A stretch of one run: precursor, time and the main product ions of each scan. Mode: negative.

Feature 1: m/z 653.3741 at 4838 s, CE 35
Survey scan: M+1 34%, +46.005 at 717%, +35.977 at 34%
vs (over 60%): 397.1755 | s (25 to 60%): 415.3312 | m (5 to 25%): 235.0652 287.0453 305.2249 | w (up to 5%): 351.1141 509.2117 606.9833 609.1832 635.6260

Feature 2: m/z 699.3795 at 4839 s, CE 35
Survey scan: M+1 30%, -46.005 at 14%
vs (over 60%): 654.3266 | s (25 to 60%): 653.5745 | m (5 to 25%): 631.3569 632.4534 | w (up to 5%): 398.4009 415.1399 664.9490 682.5778

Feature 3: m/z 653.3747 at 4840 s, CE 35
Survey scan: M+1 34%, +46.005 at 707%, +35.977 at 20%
vs (over 60%): 397.2318 | s (25 to 60%): 415.1791 | m (5 to 25%): 305.3795 | w (up to 5%): 235.1265 255.0316 635.4658

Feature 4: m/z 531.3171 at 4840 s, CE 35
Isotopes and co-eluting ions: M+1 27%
vs (over 60%): 485.1335 | s (25 to 60%): 207.1159 | m (5 to 25%): 242.9081 295.3266 299.8704 440.8163 487.3286 495.5351 496.2561 513.2838 | w (up to 5%): 284.9127 369.1357 411.2438 412.1277 423.3185 434.0616 441.8005 447.3279 457.3751 470.1581

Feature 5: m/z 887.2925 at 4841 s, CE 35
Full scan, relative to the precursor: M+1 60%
vs (over 60%): 371.1490 693.2116 | s (25 to 60%): 353.2467 471.4437 499.2378 515.3127 856.9500 869.1801 | m (5 to 25%): 294.2654 337.9702 341.2988 456.2816 469.4822 481.3639 571.8882 587.5813 663.0243 666.6544 675.1719 801.6028 854.8261 870.0276

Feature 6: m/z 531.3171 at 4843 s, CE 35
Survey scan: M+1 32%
vs (over 60%): 207.1963 485.2718 | s (25 to 60%): 496.1902 | m (5 to 25%): 160.9187 259.1125 291.0217 327.1666 337.1708 351.2867 401.4749 411.4432 429.2768 435.1635 455.1631 479.3336 480.4008 481.4881 503.4567 504.2751 507.2182 513.3605 514.0297

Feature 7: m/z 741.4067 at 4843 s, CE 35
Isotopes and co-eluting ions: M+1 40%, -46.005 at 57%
vs (over 60%): 505.4346 695.2983 | s (25 to 60%): 357.0756 431.3203 547.2253 556.1375 620.8328 655.2228 677.5305 679.9839 723.5997 | m (5 to 25%): 496.3740 539.1349 579.4539 611.3212 629.0868 631.5812 637.4873 653.1376 673.4623 679.3410 705.3641

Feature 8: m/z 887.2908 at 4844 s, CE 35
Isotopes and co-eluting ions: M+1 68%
vs (over 60%): 371.1210 693.0656 | s (25 to 60%): 353.1988 471.3948 499.2374 | m (5 to 25%): 285.0993 323.2616 338.1720 481.3315 649.2723 663.1497 675.3436 705.0873 729.5913 773.6342 791.5038 793.2037 851.5582 855.2408 856.7421 868.8942 869.6943

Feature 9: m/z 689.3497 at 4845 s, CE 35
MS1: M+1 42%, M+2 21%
vs (over 60%): 397.1595 | s (25 to 60%): 415.3151 653.1935 | m (5 to 25%): 563.3754 642.8734 | w (up to 5%): 323.1125 324.7100 528.4677 539.2664 604.9749 627.2111 631.4662 645.1732

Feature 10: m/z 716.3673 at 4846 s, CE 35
vs (over 60%): 669.9328 | s (25 to 60%): 271.1890 649.2256 697.3890 | m (5 to 25%): 459.2333 502.4566 551.3214 569.3338 577.3818 582.4020 610.2554 615.3088 617.0549 631.6673 632.5688 645.1245 679.6381 687.4494 701.7881 | w (up to 5%): 355.3760 476.8135 670.9056

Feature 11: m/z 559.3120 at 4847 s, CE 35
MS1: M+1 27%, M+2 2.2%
vs (over 60%): 513.0905 | m (5 to 25%): 253.0738 | w (up to 5%): 515.2891 541.4645

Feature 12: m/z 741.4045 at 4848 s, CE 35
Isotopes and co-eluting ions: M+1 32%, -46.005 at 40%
vs (over 60%): 547.1539 | s (25 to 60%): 423.2766 587.5279 657.4073 665.2906 677.6384 679.4960 695.6341 723.5818 | m (5 to 25%): 277.2608 283.3315 397.4056 471.2624 481.3350 505.5800 545.3964 555.1150 627.5624 653.4416 658.0506 705.2800 724.4844

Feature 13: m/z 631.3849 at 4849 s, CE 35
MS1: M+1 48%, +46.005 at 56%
vs (over 60%): 455.5567 509.5207 555.5135 613.6038 | m (5 to 25%): 453.5483 563.3412 585.4830 614.4291 | w (up to 5%): 248.7574 373.3365 461.5196 499.1724 510.4566 511.5005 541.5692 547.1091 568.4270 570.1342 571.4474 584.7612 587.5255 594.9337

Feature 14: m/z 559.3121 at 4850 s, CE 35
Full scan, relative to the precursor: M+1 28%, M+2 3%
vs (over 60%): 277.3162 513.1021 | m (5 to 25%): 253.1099 515.1891 | w (up to 5%): 402.8685 514.4440 541.7855

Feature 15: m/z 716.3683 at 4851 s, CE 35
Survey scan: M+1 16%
vs (over 60%): 669.4776 674.7190 | s (25 to 60%): 389.7845 504.0832 536.0657 551.6483 569.7005 570.6284 594.3205 631.7661 653.3035 687.5716 | m (5 to 25%): 217.1408 398.3547 475.1177 618.0426 629.5165 670.2466 673.1201 697.3799 698.0757 701.2376

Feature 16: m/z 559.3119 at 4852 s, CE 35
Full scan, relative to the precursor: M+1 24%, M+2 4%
vs (over 60%): 277.2328 513.2220 | m (5 to 25%): 253.0820 515.2723 527.8021 | w (up to 5%): 234.7854 263.3147 345.3415 405.1606 450.9647 498.0315 499.5502 522.7645 529.5570 541.2173 542.1957

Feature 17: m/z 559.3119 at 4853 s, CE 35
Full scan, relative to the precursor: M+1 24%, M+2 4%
vs (over 60%): 514.1163 | s (25 to 60%): 277.1589 | m (5 to 25%): 269.2944 330.2645 407.7164 419.0998 464.6890 476.2133 479.1454 512.8226 524.4861 533.0883 542.3783 | w (up to 5%): 254.1080 275.0653 281.1042 344.1577 399.4115 480.4844 516.4728 540.3245

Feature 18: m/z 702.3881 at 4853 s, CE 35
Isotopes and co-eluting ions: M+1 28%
vs (over 60%): 656.2750 | m (5 to 25%): 284.0345 325.0695 344.1110 448.4266 454.3740 472.9302 654.1530 655.3290 657.3781 684.4083 | w (up to 5%): 311.1536 392.9922 399.2864 400.3309 447.3762 464.2222 530.2302 617.9333 624.8074 638.5734 650.9485

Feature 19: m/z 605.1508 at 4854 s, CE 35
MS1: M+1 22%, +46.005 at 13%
vs (over 60%): 269.0557 | s (25 to 60%): 473.2585 545.1820 563.1866 | m (5 to 25%): 443.1718 | w (up to 5%): 311.1242 377.2440 455.3932 561.3216

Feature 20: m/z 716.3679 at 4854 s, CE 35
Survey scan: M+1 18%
vs (over 60%): 479.1144 543.2951 698.5088 | s (25 to 60%): 297.7418 311.3774 416.8473 459.3893 460.3920 461.5279 534.4955 569.6768 570.5231 588.1915 613.0380 626.1127 632.5574 636.4802 669.1399 697.1553 | m (5 to 25%): 333.1733 525.6754 676.1898

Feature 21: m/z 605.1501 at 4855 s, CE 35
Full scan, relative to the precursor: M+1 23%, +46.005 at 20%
vs (over 60%): 269.0511 563.2863 | s (25 to 60%): 473.2046 545.3023 | m (5 to 25%): 586.8858 | w (up to 5%): 311.2116 413.1896 431.4679 443.0543

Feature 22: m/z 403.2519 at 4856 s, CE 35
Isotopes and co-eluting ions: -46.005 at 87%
vs (over 60%): 339.3674 357.1355 | s (25 to 60%): 385.3498 | m (5 to 25%): 342.7307 356.0129 359.1503 387.4440 | w (up to 5%): 148.8700 187.2192 227.1627 229.0204 233.2674 257.0747 262.8411 310.1583 312.1333 319.1714 323.1818 329.3283 369.3792 385.9724 388.8899

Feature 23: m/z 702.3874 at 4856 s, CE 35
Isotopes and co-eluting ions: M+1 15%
vs (over 60%): 656.1872 | s (25 to 60%): 656.8366 | m (5 to 25%): 446.1785 464.4169 474.4781 555.8193 591.3002 594.5937 598.4282 613.1072 644.1686 653.9643 683.7579 684.6879 | w (up to 5%): 255.2433 296.2897 399.3077 440.4816 546.2847 565.7168 628.0434 686.7083

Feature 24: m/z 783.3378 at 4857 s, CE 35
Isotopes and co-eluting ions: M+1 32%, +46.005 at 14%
vs (over 60%): 452.2036 653.6671 737.2433 765.1906 | s (25 to 60%): 421.4461 488.9218 552.0224 621.8211 695.2017 723.5616 739.5646 765.9130 | m (5 to 25%): 336.1078 422.3414 453.3038 480.9016 571.5263 637.1082 699.0985 729.7014 767.6478 768.7030

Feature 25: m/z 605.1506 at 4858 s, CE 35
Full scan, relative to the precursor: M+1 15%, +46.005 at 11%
vs (over 60%): 269.1983 563.2813 | s (25 to 60%): 473.2250 545.1653 | m (5 to 25%): 311.1234 443.2750 561.4716 | w (up to 5%): 196.1506 447.5079 558.0556 559.4902 586.6595 587.5948

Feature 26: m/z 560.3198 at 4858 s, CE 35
vs (over 60%): 514.0979 | s (25 to 60%): 277.7059 476.1019 | m (5 to 25%): 308.3692 309.2367 386.2115 422.7555 457.2297 469.2536 472.3247 485.7837 506.3643 512.8945 514.7141 516.2161 541.6272 | w (up to 5%): 292.3055 497.5696 524.6945 542.8250

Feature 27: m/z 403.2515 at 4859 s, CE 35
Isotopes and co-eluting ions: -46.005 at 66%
vs (over 60%): 339.1893 357.1250 | s (25 to 60%): 385.3337 | m (5 to 25%): 247.2105 279.3042 316.7315 359.1320 360.9475 369.3404 371.4037 387.3988 388.1494 | w (up to 5%): 191.0466 235.0807 238.2784 241.1836 243.8102 329.2384 330.3209 340.0260 367.2199 384.3348

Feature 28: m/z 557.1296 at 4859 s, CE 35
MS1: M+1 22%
vs (over 60%): 513.1880 | m (5 to 25%): 397.4716 447.3105 471.2040 529.6282 539.3741 | w (up to 5%): 277.3074 280.2852 341.2814 455.2641 472.8658 479.2648 511.1115 515.2181 538.2656 540.4256 542.3444

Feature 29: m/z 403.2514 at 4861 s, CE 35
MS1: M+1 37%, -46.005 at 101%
vs (over 60%): 339.2736 357.1329 | s (25 to 60%): 385.4285 | m (5 to 25%): 315.3135 327.0258 359.3383 384.7645 | w (up to 5%): 135.0353 144.9524 202.9982 255.1360 271.0739 283.2736 317.0301 329.2470 341.2188 358.1793 360.2315 367.2354 371.2366

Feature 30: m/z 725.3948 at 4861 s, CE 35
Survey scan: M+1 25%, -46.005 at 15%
vs (over 60%): 679.0978 | m (5 to 25%): 211.2481 241.1008 383.2662 391.2953 530.9182 546.2215 553.5198 569.4268 642.4510 661.4610 664.4339 665.1580 669.2932 680.7017 693.1335 706.6380 707.6545 | w (up to 5%): 450.8784 519.1003 627.7094 681.5276

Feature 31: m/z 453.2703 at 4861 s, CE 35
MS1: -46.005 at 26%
vs (over 60%): 407.3509 | m (5 to 25%): 435.4633

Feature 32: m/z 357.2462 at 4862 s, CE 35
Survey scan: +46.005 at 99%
vs (over 60%): 339.3126 | m (5 to 25%): 229.2540 243.1893 285.3232 297.3319 323.3328 341.3313 | w (up to 5%): 171.1658 215.1479 271.2674 292.9570 295.3138 311.1292 313.2372

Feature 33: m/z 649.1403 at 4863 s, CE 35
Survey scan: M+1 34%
vs (over 60%): 605.2798 | m (5 to 25%): 279.9944 603.4437 | w (up to 5%): 219.1422 355.0828 375.7328 376.8925 449.3642 503.2442 517.0479 543.3815 602.6979 612.8196 620.2161 631.1005

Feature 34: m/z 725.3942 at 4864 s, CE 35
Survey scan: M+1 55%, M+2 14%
vs (over 60%): 679.3680 | s (25 to 60%): 241.0844 255.3031 553.4233 673.1467 707.1649 | m (5 to 25%): 212.9942 223.1583 306.9011 397.1780 535.8225 551.3037 571.2130 589.5502 609.2377 669.6724 674.8151 681.2600 689.3817 693.2219 696.5342 715.9473

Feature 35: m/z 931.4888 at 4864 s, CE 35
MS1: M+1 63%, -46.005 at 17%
vs (over 60%): 925.3205 | s (25 to 60%): 401.1678 621.0649 887.8973 929.6981 | m (5 to 25%): 435.2482 443.4926 539.1836 755.6198 757.7803 771.6589 861.8908 884.7537 913.3516 914.3485 918.0323 | w (up to 5%): 719.5273

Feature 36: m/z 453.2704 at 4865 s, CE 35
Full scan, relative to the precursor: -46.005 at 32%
vs (over 60%): 407.3772 | m (5 to 25%): 435.3216 | w (up to 5%): 409.1905 434.6604

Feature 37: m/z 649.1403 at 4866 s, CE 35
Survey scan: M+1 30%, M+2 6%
vs (over 60%): 605.2279 | m (5 to 25%): 603.0360 631.3216 | w (up to 5%): 307.0878 399.3878 438.4265 493.6809 569.4577 581.0184 588.1549 630.1663

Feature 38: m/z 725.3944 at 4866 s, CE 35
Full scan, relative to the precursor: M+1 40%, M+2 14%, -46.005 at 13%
vs (over 60%): 679.2736 | m (5 to 25%): 240.9572 391.2778 531.1500 607.2729 681.2825 707.2076 707.9195 | w (up to 5%): 211.2643 397.4533 442.2522 469.2839 495.4250 545.3060 553.3745 571.7651 579.2917 626.7952 645.8538 680.4549 701.7391 722.9964

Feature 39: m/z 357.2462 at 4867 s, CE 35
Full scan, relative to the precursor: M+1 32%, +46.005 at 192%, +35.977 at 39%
vs (over 60%): 339.2723 | m (5 to 25%): 257.3091 297.3389 313.1954 323.3668 341.2191 | w (up to 5%): 201.1839 215.0919 229.1826 243.2313 245.1764 269.3215 271.2243 273.1348 285.1143 293.0606 295.3347 299.1317 311.2113

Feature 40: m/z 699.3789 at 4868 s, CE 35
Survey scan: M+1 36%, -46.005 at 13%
vs (over 60%): 653.3465 | w (up to 5%): 397.1648 655.9812 681.7107

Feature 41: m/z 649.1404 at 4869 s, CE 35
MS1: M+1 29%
vs (over 60%): 605.2249 | m (5 to 25%): 603.1393 | w (up to 5%): 280.3074 283.0057 304.9473 325.3444 385.3764 391.4676 442.5082 461.3680 466.4233 491.4969 565.3718 588.5336 599.4344 616.2762 627.3464 630.8036 631.5170

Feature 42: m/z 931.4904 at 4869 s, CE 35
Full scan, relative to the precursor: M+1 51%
vs (over 60%): 700.0179 786.9166 839.3210 865.3198 872.8353 905.5475 914.4589 | s (25 to 60%): 453.2564 484.3724 846.1810 | m (5 to 25%): 296.0707 588.1597 858.2990 888.5728 900.7250

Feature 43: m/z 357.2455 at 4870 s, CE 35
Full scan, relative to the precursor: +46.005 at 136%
vs (over 60%): 339.2838 | m (5 to 25%): 271.2742 285.3422 297.2988 341.3462 | w (up to 5%): 187.1459 201.1068 213.1304 215.1993 229.2638 243.1945 255.1826 287.2589 293.1423 295.3333 299.2832 311.1086 313.1902 315.3112 321.3954

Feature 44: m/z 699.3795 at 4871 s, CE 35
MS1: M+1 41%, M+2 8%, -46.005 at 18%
vs (over 60%): 653.3104 | m (5 to 25%): 397.2268 | w (up to 5%): 371.2415 537.3539 585.5391 631.4114 655.5363 681.5076

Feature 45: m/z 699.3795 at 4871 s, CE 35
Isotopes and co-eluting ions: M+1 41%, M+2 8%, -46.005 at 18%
vs (over 60%): 654.3316 | m (5 to 25%): 330.8872 447.2181 497.1745 582.3629 607.9882 682.4449 683.4805 686.4567 692.0809 | w (up to 5%): 214.8054 286.9590 429.0573 448.8643 558.6492 632.3165 679.0601 684.2448 684.8726

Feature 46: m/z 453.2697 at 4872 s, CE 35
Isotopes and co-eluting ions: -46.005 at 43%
vs (over 60%): 407.3360 | m (5 to 25%): 435.0756

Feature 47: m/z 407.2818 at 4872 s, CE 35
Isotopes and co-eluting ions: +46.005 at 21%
vs (over 60%): 389.3261 | m (5 to 25%): 343.3886 361.1596 | w (up to 5%): 310.9776 329.3869

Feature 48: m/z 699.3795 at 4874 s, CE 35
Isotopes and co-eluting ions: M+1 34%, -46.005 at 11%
vs (over 60%): 653.3549 | m (5 to 25%): 397.2183 518.6741 | w (up to 5%): 277.1822 368.2243 396.4687 415.3165 417.3505 441.3383 473.3809 483.4069 589.9757 603.0447 621.4514 623.4722 652.2173 655.4727 663.2938 667.8523 681.2808 683.6519

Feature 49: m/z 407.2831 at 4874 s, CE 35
vs (over 60%): 389.3419 | m (5 to 25%): 343.3875 | w (up to 5%): 329.2940 361.1711 363.0273

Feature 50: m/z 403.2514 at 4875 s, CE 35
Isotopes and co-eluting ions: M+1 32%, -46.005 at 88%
vs (over 60%): 359.2302 | s (25 to 60%): 341.3926 387.3573 | m (5 to 25%): 361.3366 | w (up to 5%): 368.9803

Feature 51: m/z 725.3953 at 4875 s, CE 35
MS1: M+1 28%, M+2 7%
vs (over 60%): 680.4169 | s (25 to 60%): 553.2941 | m (5 to 25%): 222.9058 369.0840 391.4579 517.7535 528.3302 532.3040 571.4078 666.3293 679.4343 693.7314 707.5042 | w (up to 5%): 397.3465 450.3794 463.2747 554.4633 623.4668 654.7304 665.4935 683.1562 712.3202

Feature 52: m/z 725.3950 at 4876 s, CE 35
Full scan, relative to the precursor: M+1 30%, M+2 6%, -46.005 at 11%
vs (over 60%): 680.3975 | s (25 to 60%): 679.4586 708.7768 | m (5 to 25%): 229.0683 241.1668 325.2594 484.1159 524.0370 532.3604 553.2984 571.3664 572.2242 649.2455 658.3416 692.8448 696.1219 698.9540 707.4716 | w (up to 5%): 391.3804 397.7265 531.2751 554.4791

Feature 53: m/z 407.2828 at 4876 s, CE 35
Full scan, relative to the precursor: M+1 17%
vs (over 60%): 389.3499 | m (5 to 25%): 343.4165 | w (up to 5%): 361.3030

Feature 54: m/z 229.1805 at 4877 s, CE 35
vs (over 60%): 171.1767 211.1122 | s (25 to 60%): 185.0708 | m (5 to 25%): 157.0977 167.1878 169.2185 174.0856 199.1846 200.9047 209.1037 212.0853 213.1429 | w (up to 5%): 92.9574 112.9680 125.0329 135.0482 151.1061 164.9070 192.8801 196.0217

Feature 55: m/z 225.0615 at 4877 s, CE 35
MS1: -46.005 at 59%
vs (over 60%): 207.0243 | m (5 to 25%): 209.1001 | w (up to 5%): 179.0503 181.1995

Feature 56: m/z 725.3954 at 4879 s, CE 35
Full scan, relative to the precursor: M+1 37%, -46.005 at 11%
vs (over 60%): 680.3944 | s (25 to 60%): 397.3623 532.2427 553.6047 | m (5 to 25%): 341.1223 342.0819 398.4702 446.4691 469.3551 502.5941 516.7675 568.2315 638.3826 647.4045 658.3447 679.4394 690.6255 704.2543 707.2753 | w (up to 5%): 255.2694 681.8580 708.4472

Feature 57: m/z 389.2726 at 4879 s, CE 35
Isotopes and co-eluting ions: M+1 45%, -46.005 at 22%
vs (over 60%): 345.2192 | s (25 to 60%): 373.4271 | m (5 to 25%): 275.1688 327.3846 329.6764 347.3522 372.7569 | w (up to 5%): 184.9334 214.9774 299.3110 332.2612 353.4203 371.2364 374.3538 375.4626

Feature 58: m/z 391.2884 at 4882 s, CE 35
vs (over 60%): 345.2825 | s (25 to 60%): 373.3196 | m (5 to 25%): 275.1333 299.2956 327.3285 375.1180 | w (up to 5%): 185.1195 227.1012 331.8806 376.2610

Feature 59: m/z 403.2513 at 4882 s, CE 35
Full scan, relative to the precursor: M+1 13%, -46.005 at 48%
vs (over 60%): 359.3225 387.4016 | s (25 to 60%): 341.3320 | w (up to 5%): 369.3418 388.3392 389.2688

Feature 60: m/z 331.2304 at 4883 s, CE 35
vs (over 60%): 313.2433 | m (5 to 25%): 285.1562 | w (up to 5%): 269.1915 315.1932

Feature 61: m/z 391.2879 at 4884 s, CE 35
vs (over 60%): 345.2077 | s (25 to 60%): 373.3743 | m (5 to 25%): 275.2375 327.3652 374.4598 | w (up to 5%): 299.2297 347.1815

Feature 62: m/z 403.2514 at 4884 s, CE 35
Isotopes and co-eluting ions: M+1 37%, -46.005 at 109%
vs (over 60%): 359.3022 387.3155 | s (25 to 60%): 341.3256 | m (5 to 25%): 358.6929 361.3225 | w (up to 5%): 369.1369 389.4503

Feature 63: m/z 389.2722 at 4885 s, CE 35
vs (over 60%): 371.3274 | m (5 to 25%): 205.0689 343.3921 372.3792 373.3313 | w (up to 5%): 171.1527 353.3128

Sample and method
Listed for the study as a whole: Petroselinum crispum, blank sample
Mass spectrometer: LTQ-FT (Thermo Fisher Scientific)
Sample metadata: cultivar: Paramount; treatment: cultivation shelf grown, 15N labeled; organism: Petroselinum crispum
Data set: LC-MS analysis of parsley
